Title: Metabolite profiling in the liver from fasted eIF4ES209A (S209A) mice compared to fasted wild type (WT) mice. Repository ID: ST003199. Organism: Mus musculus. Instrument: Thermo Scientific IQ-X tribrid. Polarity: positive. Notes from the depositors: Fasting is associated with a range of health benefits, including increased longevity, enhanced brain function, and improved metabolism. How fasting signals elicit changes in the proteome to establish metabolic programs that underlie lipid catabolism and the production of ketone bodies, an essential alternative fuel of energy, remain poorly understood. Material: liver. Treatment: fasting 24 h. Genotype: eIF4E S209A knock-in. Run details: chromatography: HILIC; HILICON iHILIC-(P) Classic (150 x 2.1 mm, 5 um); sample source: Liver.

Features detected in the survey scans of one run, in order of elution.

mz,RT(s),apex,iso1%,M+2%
118.082,355,1.8e5,-,-
118.090,355,1.4e5,-,-
214.108,355,1.3e5,-,-
119.083,355,8.2e4,-,-
254.081,355,7.5e4,-,-
291.105,355,7.0e4,-,-
290.106,355,6.3e4,-,-
765.129,355,5.6e4,-,-
159.065,355,5.5e4,-,-
154.086,355,5.5e4,-,-
379.208,357,3.1e5,21,-
346.187,357,3.0e5,16,-
244.112,357,2.0e5,-,-
293.117,357,1.8e5,-,-
200.122,357,1.2e5,-,-
144.102,357,1.1e5,-,-
322.188,357,8.3e4,-,-
188.103,357,7.1e4,-,-
119.016,357,6.8e4,-,-
892.148,357,4.8e4,105,-
397.164,357,4.5e4,-,-
405.170,357,3.2e4,-,-
353.156,357,3.2e4,-,-
263.095,357,3.1e4,-,-
505.270,357,3.0e4,-,-
160.133,357,2.9e4,-,-
244.095,358,2.5e5,-,-
196.097,358,2.4e5,-,-
423.183,358,2.1e5,20,-
203.139,358,1.9e5,-,-
341.175,358,1.4e5,-,-
375.163,358,9.3e4,-,-
445.164,358,8.7e4,-,-
180.069,358,4.7e4,-,-
318.191,358,4.6e4,-,-
764.700,358,3.1e4,-,-
892.482,358,3.1e4,-,-
461.137,358,2.4e4,-,-
487.215,360,3.6e5,21,7
378.134,360,1.2e5,-,-
764.986,360,6.5e4,-,-
262.165,360,5.9e4,-,-
359.241,360,5.7e4,-,-
764.844,360,4.9e4,-,-
247.129,360,4.4e4,-,-
332.117,360,3.9e4,-,-
224.128,360,3.8e4,-,-
219.134,360,3.8e4,-,-
328.139,360,3.6e4,-,-
319.703,360,3.6e4,-,-
591.141,360,3.2e4,-,-
141.999,360,2.9e4,-,-
112.112,360,2.6e4,-,-
228.196,360,2.6e4,-,-
307.065,361,2.8e5,9,-
323.039,361,1.3e5,-,-
382.171,361,1.1e5,-,-
243.109,361,9.4e4,-,-
284.135,361,7.8e4,-,-
259.100,361,7.6e4,-,-
121.966,361,7.6e4,-,-
388.147,361,6.0e4,-,-
233.915,361,5.9e4,-,-
435.201,361,4.2e4,-,-
300.278,361,4.1e4,-,-
174.113,361,3.9e4,-,-
852.180,361,3.9e4,-,-
518.153,361,3.8e4,-,-
146.118,361,3.4e4,-,-
891.983,361,3.3e4,120,-
154.134,361,2.5e4,-,-
161.092,361,2.4e4,-,-
367.144,363,3.1e5,16,-
83.546,363,1.3e5,-,-
262.091,363,1.0e5,-,-
83.547,363,9.6e4,-,-
278.065,363,4.3e4,-,-
344.134,363,3.5e4,-,-
489.230,364,1.3e5,-,-
400.147,364,1.2e5,-,-
192.123,364,1.2e5,-,-
116.062,364,8.0e4,-,-
334.217,364,5.9e4,-,-
246.080,364,5.3e4,-,-
261.116,364,2.7e4,-,-
205.101,366,2.8e5,-,-
153.066,366,3.7e4,-,-
216.123,367,3.1e5,11,-
219.019,367,1.2e5,-,-
498.281,367,8.3e4,43,-
602.333,367,6.4e4,73,-
221.017,367,6.0e4,-,-
231.143,367,4.7e4,-,-
273.108,367,4.5e4,-,-
385.256,367,3.8e4,-,-
309.148,367,3.5e4,-,-
145.134,367,3.3e4,-,-
127.087,367,3.2e4,-,-
371.250,367,2.6e4,-,-
260.197,369,2.7e5,12,-
381.181,369,6.3e4,-,-
115.743,369,5.6e4,-,-
142.086,369,3.5e4,-,-
145.986,369,3.2e4,-,-
147.113,369,3.1e4,-,-
192.137,369,2.6e4,-,-
284.125,369,2.6e4,-,-
88.022,369,2.5e4,-,-
116.076,371,2.5e5,-,-
322.055,371,1.3e5,-,-
292.176,371,8.4e4,-,-
221.096,371,2.6e4,-,-
276.144,372,2.8e5,16,-
306.081,374,3.6e5,11,-
203.139,374,3.5e5,-,-
207.124,374,3.2e5,11,-
252.144,374,3.0e5,12,-
204.087,374,3.0e5,-,-
125.071,374,2.9e5,-,-
118.123,374,1.7e5,-,-
157.097,374,1.6e5,-,-
266.124,374,1.5e5,-,-
132.066,374,1.4e5,-,-
300.127,374,1.4e5,-,-
328.162,374,1.3e5,-,-
517.169,374,1.2e5,-,-
169.134,374,1.2e5,-,-
250.119,374,1.2e5,-,-
230.114,374,1.2e5,-,-
129.066,374,1.0e5,-,-
187.108,374,1.0e5,-,-
128.071,374,1.0e5,-,-
194.154,374,9.7e4,-,-
212.165,374,9.3e4,-,-
279.094,374,9.2e4,-,-
383.218,374,8.6e4,-,-
495.187,374,8.0e4,-,-
584.206,374,7.9e4,-,-
310.202,374,7.2e4,-,-
589.173,374,7.1e4,-,-
163.071,374,7.0e4,-,-
158.154,374,7.0e4,-,-
274.129,374,6.3e4,-,-
330.204,374,6.2e4,-,-
226.144,374,5.9e4,-,-
109.076,374,5.9e4,-,-
248.113,374,5.9e4,-,-
271.167,374,5.8e4,-,-
171.089,374,5.8e4,-,-
473.199,374,5.7e4,-,-
138.066,374,5.7e4,-,-
895.456,374,5.3e4,-,-
159.113,374,5.2e4,-,-
242.125,374,5.0e4,-,-
372.320,374,4.7e4,-,-
114.055,374,4.7e4,-,-
236.073,374,4.6e4,-,-
347.182,374,4.4e4,-,-
895.705,374,4.4e4,-,-
128.082,374,4.3e4,-,-
195.123,374,4.1e4,-,-
212.118,374,3.9e4,-,-
245.150,374,3.7e4,-,-
297.160,374,3.7e4,-,-
200.184,374,3.5e4,-,-
198.209,374,3.4e4,-,-
209.165,374,3.2e4,-,-
142.098,374,3.1e4,-,-
129.102,374,2.9e4,-,-
126.103,374,2.7e4,-,-
372.188,374,2.7e4,-,-
228.196,374,2.6e4,-,-
201.160,374,2.6e4,-,-
185.092,374,2.6e4,-,-
136.022,374,2.5e4,-,-
213.114,374,2.5e4,-,-
225.123,374,2.4e4,-,-
295.166,374,2.4e4,-,-
262.111,375,3.7e5,8,-
100.076,375,2.6e5,-,-
148.097,375,1.7e5,-,-
122.071,375,1.1e5,-,-
222.097,375,7.6e4,-,-
254.100,375,7.5e4,-,-
245.107,375,4.6e4,-,-
186.113,375,3.7e4,-,-
219.134,375,3.0e4,-,-
158.081,375,2.8e4,-,-
152.071,377,1.8e5,-,-
343.162,377,6.6e4,-,-
106.086,377,3.0e4,-,-
457.113,378,2.1e5,19,-
290.130,378,1.2e5,-,-
262.129,378,8.7e4,-,-
290.207,378,8.4e4,-,-
344.134,378,6.8e4,-,-
315.159,378,6.6e4,-,-
249.108,378,5.3e4,-,-
228.232,378,4.8e4,-,-
315.109,378,4.7e4,-,-
